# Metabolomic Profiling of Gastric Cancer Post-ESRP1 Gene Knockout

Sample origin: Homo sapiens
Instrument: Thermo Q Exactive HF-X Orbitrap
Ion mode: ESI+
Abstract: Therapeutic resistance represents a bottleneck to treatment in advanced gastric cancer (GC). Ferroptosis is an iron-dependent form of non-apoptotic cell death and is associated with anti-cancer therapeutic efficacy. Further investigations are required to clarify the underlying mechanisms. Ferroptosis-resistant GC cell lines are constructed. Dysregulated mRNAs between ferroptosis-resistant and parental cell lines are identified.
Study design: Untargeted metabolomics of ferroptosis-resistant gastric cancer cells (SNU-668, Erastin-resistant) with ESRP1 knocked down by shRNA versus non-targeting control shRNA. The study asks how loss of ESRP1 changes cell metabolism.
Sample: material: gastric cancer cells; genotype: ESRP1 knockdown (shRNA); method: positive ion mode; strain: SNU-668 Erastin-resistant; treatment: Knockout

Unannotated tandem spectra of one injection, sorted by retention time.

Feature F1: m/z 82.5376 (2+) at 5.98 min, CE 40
ions = {55.055: 65, 62.024: 45, 62.525: 8, 63.023: 4, 71.030: 100, 71.530: 19, 72.028: 13, 80.035: 5, 100.025: 10}

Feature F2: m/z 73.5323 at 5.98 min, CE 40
ions = {55.055: 13, 56.050: 15, 62.024: 42, 62.525: 4, 71.030: 100, 71.530: 18, 72.028: 10}

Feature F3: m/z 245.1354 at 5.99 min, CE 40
ions = {70.066: 5, 88.076: 6, 163.024: 19, 171.005: 8, 181.034: 100, 198.927: 7, 199.045: 29, 204.050: 39, 221.941: 8, 222.060: 10, 223.081: 21, 241.094: 6, 245.136: 81}

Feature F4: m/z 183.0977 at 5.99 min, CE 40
ions = {56.943: 21, 58.998: 34, 72.937: 15, 82.014: 57, 97.969: 20, 99.029: 26, 100.024: 72, 101.977: 18, 105.034: 100, 113.964: 85, 117.040: 50, 118.036: 13, 118.991: 11, 119.055: 26, 119.988: 33, 131.975: 9, 135.050: 11, 137.999: 12, 140.056: 22, 141.959: 24, 142.071: 10, 159.969: 11}

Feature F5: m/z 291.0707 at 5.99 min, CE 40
ions = {68.983: 11, 86.993: 6, 147.029: 17, 165.040: 38, 166.041: 5, 181.034: 8, 183.050: 8, 207.014: 11, 216.998: 5, 225.024: 15, 228.233: 5, 235.008: 100, 236.010: 15, 253.019: 37, 254.021: 7, 291.072: 11}

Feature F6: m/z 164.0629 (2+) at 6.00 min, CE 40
ions = {57.070: 21, 68.025: 14, 69.045: 27, 72.056: 12, 82.014: 85, 82.040: 12, 98.071: 31, 99.029: 18, 100.025: 100, 101.026: 12, 111.066: 16, 115.519: 16, 117.040: 41, 118.035: 12, 123.066: 16, 124.524: 77, 125.024: 23, 136.063: 17, 138.077: 30, 181.034: 43, 182.036: 15, 204.050: 31}

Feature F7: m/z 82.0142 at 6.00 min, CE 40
ions = {55.055: 71, 62.024: 40, 71.030: 100, 80.035: 4, 82.014: 11}

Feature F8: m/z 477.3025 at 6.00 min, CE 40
ions = {53.030: 2, 53.037: 2, 86.097: 1, 160.042: 1, 212.230: 2, 236.007: 1, 301.008: 1, 303.071: 2, 477.302: 100}

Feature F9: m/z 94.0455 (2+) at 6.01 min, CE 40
ions = {62.024: 51, 62.525: 9, 63.023: 7, 71.030: 100, 71.530: 17, 72.028: 15, 82.014: 8, 100.025: 7}

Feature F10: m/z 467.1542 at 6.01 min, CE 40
ions = {80.050: 6, 105.034: 62, 135.029: 6, 153.040: 6, 163.024: 26, 181.034: 100, 182.035: 13, 199.046: 23, 237.095: 14, 255.109: 7, 285.062: 8, 293.161: 6, 303.063: 9, 311.039: 13, 329.050: 6, 337.150: 7, 367.101: 13, 385.114: 18, 397.185: 23, 398.191: 6, 411.091: 10, 415.193: 14}

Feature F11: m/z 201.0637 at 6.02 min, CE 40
ions = {58.954: 16, 58.998: 9, 76.964: 32, 94.975: 7, 99.030: 7, 99.980: 31, 100.025: 7, 117.040: 13, 117.991: 57, 118.065: 13, 118.992: 6, 119.055: 7, 119.071: 9, 136.000: 17, 137.022: 13, 154.043: 5, 155.047: 27, 156.038: 100, 160.038: 7, 178.050: 7, 179.055: 19, 197.067: 8}

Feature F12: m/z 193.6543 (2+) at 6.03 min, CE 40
ions = {55.055: 18, 81.034: 17, 81.070: 23, 91.055: 20, 93.070: 21, 95.050: 15, 95.086: 17, 105.070: 14, 121.584: 18, 129.020: 19, 130.017: 15, 133.100: 17, 135.045: 23, 151.072: 19, 161.126: 14, 163.039: 27, 165.088: 24, 170.639: 100, 171.139: 39, 171.639: 17, 175.149: 19, 179.642: 36}

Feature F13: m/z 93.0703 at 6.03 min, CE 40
ions = {62.024: 51, 71.030: 100, 82.014: 8, 91.055: 6, 93.070: 4}

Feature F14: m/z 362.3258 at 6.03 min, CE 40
ions = {57.070: 5, 70.066: 13, 86.097: 2, 88.076: 6, 102.092: 3, 132.102: 6, 146.117: 6, 212.237: 2, 256.263: 16, 257.267: 2, 300.289: 39, 301.293: 6, 362.324: 100}

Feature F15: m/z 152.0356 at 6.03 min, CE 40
ions = {68.983: 14, 69.983: 37, 70.980: 34, 82.014: 13, 83.015: 41, 84.012: 39, 86.993: 8, 87.994: 24, 88.990: 17, 100.025: 10, 101.025: 37, 102.022: 32, 106.005: 8, 107.001: 9, 110.009: 7, 111.010: 41, 112.006: 31, 128.019: 16, 129.020: 100, 130.017: 85, 147.031: 7, 148.028: 5}

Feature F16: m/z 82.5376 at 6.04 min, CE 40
ions = {55.055: 100, 62.024: 28, 63.023: 4, 71.030: 63, 72.028: 9}

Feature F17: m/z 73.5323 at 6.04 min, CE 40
ions = {55.055: 31, 56.050: 33, 62.024: 37, 71.030: 100, 71.530: 12, 72.028: 15}

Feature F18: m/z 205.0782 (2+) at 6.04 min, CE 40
ions = {69.034: 12, 91.055: 20, 93.070: 70, 101.009: 18, 113.008: 13, 117.036: 12, 118.045: 20, 121.065: 100, 126.041: 20, 131.019: 11, 132.042: 11, 145.051: 25, 149.024: 37, 154.055: 25, 154.556: 10, 157.035: 11, 179.055: 46, 180.056: 10, 197.065: 15, 203.055: 10, 221.065: 23, 233.067: 14}

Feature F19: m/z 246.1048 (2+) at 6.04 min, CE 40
ions = {55.055: 20, 57.071: 21, 58.995: 19, 67.055: 34, 69.071: 34, 81.070: 44, 83.086: 18, 87.027: 21, 93.070: 59, 95.086: 17, 121.065: 100, 121.101: 19, 135.117: 25, 142.158: 57, 145.050: 52, 154.055: 48, 179.055: 20, 181.033: 28, 200.148: 24, 205.081: 21, 221.065: 21, 229.125: 67}

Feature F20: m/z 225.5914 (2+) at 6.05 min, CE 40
ions = {69.034: 7, 69.070: 8, 83.085: 7, 91.055: 100, 93.070: 38, 100.112: 10, 101.008: 6, 102.128: 15, 113.008: 9, 118.045: 11, 121.065: 73, 132.041: 10, 145.052: 17, 145.551: 7, 154.055: 27, 154.556: 7, 165.088: 11, 179.055: 23, 181.101: 8, 197.066: 9, 221.064: 12, 233.065: 8}

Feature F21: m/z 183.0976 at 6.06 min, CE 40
ions = {56.943: 23, 58.998: 17, 69.070: 6, 72.938: 16, 82.014: 32, 97.969: 22, 99.029: 13, 100.024: 39, 101.977: 12, 105.034: 69, 113.964: 100, 117.040: 26, 118.037: 7, 118.992: 8, 119.056: 13, 119.988: 21, 131.974: 11, 137.067: 7, 137.999: 7, 140.055: 12, 141.959: 31, 159.968: 14}

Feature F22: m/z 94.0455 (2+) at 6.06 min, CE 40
ions = {62.024: 52, 62.525: 9, 63.023: 7, 71.030: 100, 71.530: 19, 72.028: 14, 82.014: 10, 100.025: 7}

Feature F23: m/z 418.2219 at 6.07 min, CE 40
ions = {69.034: 9, 71.086: 5, 93.070: 14, 105.070: 100, 106.073: 6, 119.086: 13, 120.089: 11, 121.065: 37, 129.055: 5, 147.065: 6, 149.023: 4, 177.088: 21, 207.099: 5, 213.855: 4, 267.120: 7, 303.060: 7, 387.181: 10}

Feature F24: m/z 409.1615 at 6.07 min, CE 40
ions = {289.104: 1, 409.161: 100}

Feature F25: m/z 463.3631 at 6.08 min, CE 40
ions = {88.112: 100}

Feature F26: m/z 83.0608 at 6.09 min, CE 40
ions = {53.003: 6, 55.055: 100, 56.058: 4, 62.024: 14, 71.030: 33, 72.028: 5}

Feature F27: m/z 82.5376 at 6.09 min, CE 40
ions = {55.055: 100, 62.024: 14, 71.030: 30}

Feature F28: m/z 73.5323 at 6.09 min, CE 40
ions = {51.708: 14, 55.019: 19, 55.055: 63, 56.050: 93, 62.025: 41, 71.030: 100, 71.038: 19}

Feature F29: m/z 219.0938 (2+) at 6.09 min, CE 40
ions = {69.034: 10, 91.055: 17, 101.008: 13, 105.070: 10, 107.086: 99, 108.089: 9, 113.009: 12, 125.052: 15, 131.019: 9, 133.048: 16, 135.080: 100, 136.084: 8, 152.057: 38, 152.558: 10, 161.063: 26, 193.071: 42, 208.622: 9, 211.081: 19, 217.070: 12, 219.096: 43, 235.080: 30, 247.081: 10}

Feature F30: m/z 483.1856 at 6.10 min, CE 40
ions = {68.983: 6, 101.009: 16, 113.009: 11, 119.020: 6, 119.086: 73, 129.003: 20, 131.019: 7, 139.024: 6, 141.003: 6, 143.019: 8, 147.014: 12, 153.003: 8, 157.034: 12, 159.014: 6, 169.034: 13, 171.014: 12, 215.040: 74, 216.041: 9, 233.051: 9, 349.112: 100, 350.115: 21, 483.185: 26}

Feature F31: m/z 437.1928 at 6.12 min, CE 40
ions = {303.120: 1, 437.193: 100}

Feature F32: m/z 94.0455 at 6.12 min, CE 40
ions = {62.024: 46, 63.023: 6, 67.055: 4, 71.030: 100, 72.028: 13, 80.035: 5, 82.014: 7}

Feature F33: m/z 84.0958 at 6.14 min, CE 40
ions = {53.003: 100, 55.055: 41, 56.050: 54, 56.058: 73, 72.028: 48}

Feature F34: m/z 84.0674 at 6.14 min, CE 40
ions = {53.003: 100, 55.055: 35, 56.050: 55, 56.058: 79, 72.028: 27}

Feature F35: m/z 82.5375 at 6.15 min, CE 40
ions = {55.055: 100, 62.024: 8, 71.030: 19}

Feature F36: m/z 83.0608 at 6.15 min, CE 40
ions = {53.003: 7, 55.055: 100, 62.024: 8, 71.030: 18}

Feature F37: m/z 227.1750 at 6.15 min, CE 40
ions = {55.055: 8, 57.070: 10, 61.040: 6, 67.055: 5, 69.070: 15, 71.086: 5, 79.054: 6, 81.070: 5, 83.086: 6, 86.097: 6, 88.076: 8, 95.085: 5, 96.081: 29, 100.112: 14, 102.128: 20, 113.107: 5, 114.092: 20, 124.021: 9, 209.168: 17, 212.775: 5, 212.819: 5, 227.174: 100}

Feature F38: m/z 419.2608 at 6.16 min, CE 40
ions = {177.088: 1, 419.261: 100}

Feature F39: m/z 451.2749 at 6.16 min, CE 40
ions = {57.070: 29, 81.071: 26, 85.029: 36, 89.061: 80, 145.123: 53, 155.070: 100, 163.133: 61, 217.105: 40, 317.195: 39, 322.254: 31}

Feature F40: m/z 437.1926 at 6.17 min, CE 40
ions = {303.120: 1, 437.192: 100}

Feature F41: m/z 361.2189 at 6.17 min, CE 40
ions = {300.288: 1, 361.218: 100}

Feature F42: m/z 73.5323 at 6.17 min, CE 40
ions = {55.055: 67, 56.050: 100, 56.056: 15, 71.030: 53}

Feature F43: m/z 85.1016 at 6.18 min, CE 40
ions = {58.066: 63, 69.070: 100}

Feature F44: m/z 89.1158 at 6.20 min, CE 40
ions = {72.045: 100, 72.082: 9, 77.999: 4, 89.116: 64}

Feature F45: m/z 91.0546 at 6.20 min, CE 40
ions = {65.039: 17, 73.047: 1, 91.055: 100}

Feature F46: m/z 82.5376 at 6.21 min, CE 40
ions = {53.039: 4, 55.055: 100, 71.030: 11}

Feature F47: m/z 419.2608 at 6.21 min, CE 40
ions = {70.066: 1, 177.088: 1, 312.325: 1, 356.351: 2, 357.356: 1, 419.261: 100}

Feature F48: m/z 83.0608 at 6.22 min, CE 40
ions = {53.003: 6, 53.039: 4, 55.055: 100, 56.058: 5, 62.024: 4, 71.029: 9}

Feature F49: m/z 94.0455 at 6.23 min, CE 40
ions = {55.055: 5, 62.024: 36, 67.055: 19, 71.030: 100, 72.028: 13, 80.034: 5, 82.014: 7}

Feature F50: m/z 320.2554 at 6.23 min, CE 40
ions = {71.069: 1, 88.076: 2, 95.085: 1, 99.916: 1, 108.888: 1, 256.263: 1, 257.266: 5, 320.254: 100}

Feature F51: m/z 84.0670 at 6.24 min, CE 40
ions = {53.003: 100, 56.050: 53, 56.058: 75, 72.028: 37}

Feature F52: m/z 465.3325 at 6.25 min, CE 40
ions = {80.050: 67, 86.097: 59, 112.897: 76, 184.075: 100, 269.262: 58, 406.665: 58}

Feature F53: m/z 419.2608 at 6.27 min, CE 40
ions = {177.088: 1, 419.261: 100}

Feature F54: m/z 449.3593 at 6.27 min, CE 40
ions = {50.037: 1, 50.043: 1, 85.029: 2, 337.237: 1, 449.364: 100}

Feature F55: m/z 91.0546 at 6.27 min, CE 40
ions = {53.898: 1, 65.039: 17, 91.054: 100}

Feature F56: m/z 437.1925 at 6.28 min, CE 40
ions = {303.119: 2, 437.192: 100}

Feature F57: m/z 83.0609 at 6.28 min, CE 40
ions = {53.003: 7, 53.039: 4, 55.055: 100, 56.058: 4, 71.030: 6}

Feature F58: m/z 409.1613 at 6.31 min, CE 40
ions = {179.804: 1, 191.087: 1, 289.104: 1, 303.043: 3, 365.086: 1, 409.160: 100}

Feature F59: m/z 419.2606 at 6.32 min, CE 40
ions = {177.089: 1, 419.261: 100}

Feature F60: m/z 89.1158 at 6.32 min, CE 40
ions = {72.045: 100, 72.081: 10, 87.004: 5, 89.116: 67}
